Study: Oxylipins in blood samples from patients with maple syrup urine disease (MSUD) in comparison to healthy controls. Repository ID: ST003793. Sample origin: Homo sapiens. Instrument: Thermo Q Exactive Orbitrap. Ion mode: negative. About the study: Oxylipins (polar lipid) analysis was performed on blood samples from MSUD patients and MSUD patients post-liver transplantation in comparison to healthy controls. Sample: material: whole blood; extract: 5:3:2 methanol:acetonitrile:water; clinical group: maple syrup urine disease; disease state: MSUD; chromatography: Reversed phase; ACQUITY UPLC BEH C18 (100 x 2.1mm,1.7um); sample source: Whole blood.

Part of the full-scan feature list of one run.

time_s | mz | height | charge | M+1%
42 | 288.817 | 1.8e5 | - | -
42 | 245.114 | 1.8e5 | - | -
42 | 277.051 | 4.5e5 | - | -
42 | 303.050 | 3.3e5 | - | -
42 | 199.936 | 3.3e5 | - | -
42 | 253.999 | 3.0e5 | - | -
42 | 477.921 | 2.9e5 | - | -
42 | 188.986 | 2.9e5 | - | -
42 | 172.990 | 2.5e5 | - | -
42 | 630.676 | 2.4e5 | - | -
42 | 347.084 | 2.4e5 | - | -
42 | 218.103 | 2.3e5 | - | -
42 | 331.829 | 2.3e5 | - | -
42 | 190.054 | 2.1e5 | - | -
42 | 366.892 | 2.1e5 | - | -
42 | 491.860 | 1.9e5 | - | -
42 | 389.787 | 1.9e5 | - | -
42 | 403.764 | 1.9e5 | - | -
42 | 197.022 | 1.8e5 | - | -
43 | 395.096 | 4.1e5 | - | -
43 | 173.008 | 3.6e5 | - | -
43 | 226.996 | 3.2e5 | - | -
43 | 105.018 | 3.2e5 | - | -
43 | 346.924 | 2.6e5 | - | -
43 | 348.921 | 2.3e5 | - | -
43 | 475.886 | 2.3e5 | - | -
43 | 419.925 | 1.8e5 | - | -
43 | 149.008 | 1.6e5 | - | -
43 | 272.089 | 3.4e5 | - | -
43 | 157.036 | 3.4e5 | - | -
43 | 136.033 | 3.0e5 | - | -
43 | 140.011 | 2.9e5 | - | -
43 | 687.057 | 2.3e5 | - | -
43 | 212.002 | 1.8e5 | - | -
43 | 404.015 | 1.6e5 | - | -
43 | 100.932 | 1.4e5 | - | -
43 | 493.858 | 1.3e5 | - | -
43 | 180.859 | 4.2e5 | - | -
43 | 429.058 | 2.2e5 | - | -
43 | 318.077 | 2.2e5 | - | -
